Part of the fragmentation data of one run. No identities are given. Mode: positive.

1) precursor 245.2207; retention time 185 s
113.056	73
119.017	70
129.094	96
171.102	100
207.153	75
209.998	81
211.126	72
214.083	73
219.777	84
227.126	88

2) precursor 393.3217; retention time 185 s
135.113	73
145.021	60
156.091	63
161.060	63
179.078	100
195.073	70
305.159	68
339.178	65
351.171	72
391.175	69

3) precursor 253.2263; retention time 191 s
149.101	84
150.062	93
165.059	86
171.106	89
172.980	89
197.083	84
211.092	86
233.063	77
242.107	100
251.122	91

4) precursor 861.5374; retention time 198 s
151.037	45
167.075	43
181.047	60
297.131	54
333.131	45
353.192	59
367.038	49
432.168	44
549.152	100
821.870	45

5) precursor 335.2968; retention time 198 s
126.096	68
145.083	67
159.066	85
181.050	65
185.081	100
189.117	65
216.120	64
253.056	72
299.203	67
311.030	64

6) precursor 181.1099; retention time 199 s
96.856	30
110.035	22
121.851	21
141.957	24
144.157	27
153.056	20
155.141	26
156.136	100
161.052	19
165.087	27

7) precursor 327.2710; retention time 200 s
111.041	31
137.054	39
151.149	27
267.265	43
268.273	27
281.166	31
285.277	59
291.193	29
307.199	29
325.196	100

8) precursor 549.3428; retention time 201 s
92.021	74
131.000	75
197.075	84
234.081	81
239.102	87
269.081	75
337.160	75
341.088	100
470.682	85
513.216	79

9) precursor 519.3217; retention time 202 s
153.041	95
155.069	78
265.133	100
311.199	80
324.125	88
335.956	78
365.169	100
389.132	90
396.146	78
433.170	90

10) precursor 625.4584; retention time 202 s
75.898	41
133.086	36
151.034	71
181.049	100
256.059	38
265.142	83
325.100	39
343.100	90
458.182	40
577.571	36

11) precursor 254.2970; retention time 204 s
112.117	52
127.115	52
152.107	60
187.163	57
193.997	66
195.099	64
196.107	100
235.168	95
241.066	52
252.160	56

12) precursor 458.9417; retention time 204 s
88.080	90
189.096	82
211.127	79
260.051	98
368.137	79
406.750	95
451.916	85
457.153	100
457.199	91
457.234	87

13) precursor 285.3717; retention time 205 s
97.025	40
107.087	53
111.081	39
163.069	42
172.951	46
197.097	41
201.044	48
219.173	41
276.104	54
283.147	100

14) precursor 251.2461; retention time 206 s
100.033	75
143.075	74
143.120	83
147.085	100
197.995	64
199.091	91
233.131	83
234.110	72
249.138	68
249.175	85

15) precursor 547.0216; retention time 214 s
173.059	88
183.066	81
212.176	93
221.090	84
244.145	98
268.055	83
384.235	100
424.659	98
503.140	100
545.272	100

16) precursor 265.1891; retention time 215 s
134.922	38
145.099	42
174.986	44
177.048	43
177.085	39
199.095	57
207.988	43
225.108	41
263.090	100
263.124	44

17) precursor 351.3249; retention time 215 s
131.035	31
228.086	35
251.121	33
261.087	35
264.066	32
276.989	35
309.970	36
333.108	33
349.159	40
349.198	100

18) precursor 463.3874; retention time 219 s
131.049	42
187.116	50
283.167	69
307.168	100
308.173	38
319.170	55
349.179	98
373.179	55
409.197	58
461.196	45

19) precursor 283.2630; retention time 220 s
107.046	100
153.094	29
198.820	28
201.189	32
211.077	38
212.080	45
247.169	28
247.235	41
281.145	28
281.174	28

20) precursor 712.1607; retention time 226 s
197.075	71
235.175	74
286.097	69
343.202	72
409.167	72
445.244	72
513.200	79
709.221	82
709.373	83
709.951	100

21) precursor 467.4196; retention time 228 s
219.139	32
268.156	32
278.053	33
279.093	28
286.097	28
299.132	28
336.107	34
374.191	28
460.278	35
465.242	100

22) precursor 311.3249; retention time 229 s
109.100	55
151.113	57
155.085	62
159.117	55
193.160	76
197.081	63
211.163	82
215.180	55
271.067	55
275.196	100

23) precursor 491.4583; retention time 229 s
133.084	94
155.098	60
199.120	63
221.141	84
230.149	52
243.154	89
250.160	59
265.160	100
279.841	51
489.239	83

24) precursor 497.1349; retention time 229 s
190.124	50
221.132	56
265.167	55
271.083	66
309.192	51
331.189	48
494.252	59
495.256	100
495.283	49
495.295	55

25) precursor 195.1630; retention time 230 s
109.108	72
121.966	79
134.077	84
147.042	74
150.977	66
151.123	61
154.963	77
163.040	100
184.093	88
193.120	62

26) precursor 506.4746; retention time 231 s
138.065	88
221.138	81
243.151	82
243.172	100
253.187	91
265.167	100
287.179	79
291.066	79
358.148	85
487.236	81

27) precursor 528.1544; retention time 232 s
125.062	46
133.087	61
188.102	49
221.140	100
232.127	45
265.170	48
312.065	47
494.174	45
507.205	48
526.299	95

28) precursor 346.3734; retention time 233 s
125.093	65
126.063	72
135.077	67
181.052	68
207.131	68
211.172	75
265.215	74
310.233	75
311.222	100
312.089	68

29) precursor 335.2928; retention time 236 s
88.092	46
136.034	39
137.057	100
167.070	63
176.075	53
276.073	45
281.144	40
287.138	43
333.120	48
333.202	71

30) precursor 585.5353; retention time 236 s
102.066	39
235.108	43
436.433	38
539.192	45
570.945	41
577.703	42
578.029	43
583.297	100
583.363	78
583.680	70

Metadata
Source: Homo sapiens
Acquired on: maXis
This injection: material: skin swab; clinical group: healthy; method: electrospray ionization (positive), C18 reverse phase, maXis Impact; extract: ethanol-water (1:1)
Project: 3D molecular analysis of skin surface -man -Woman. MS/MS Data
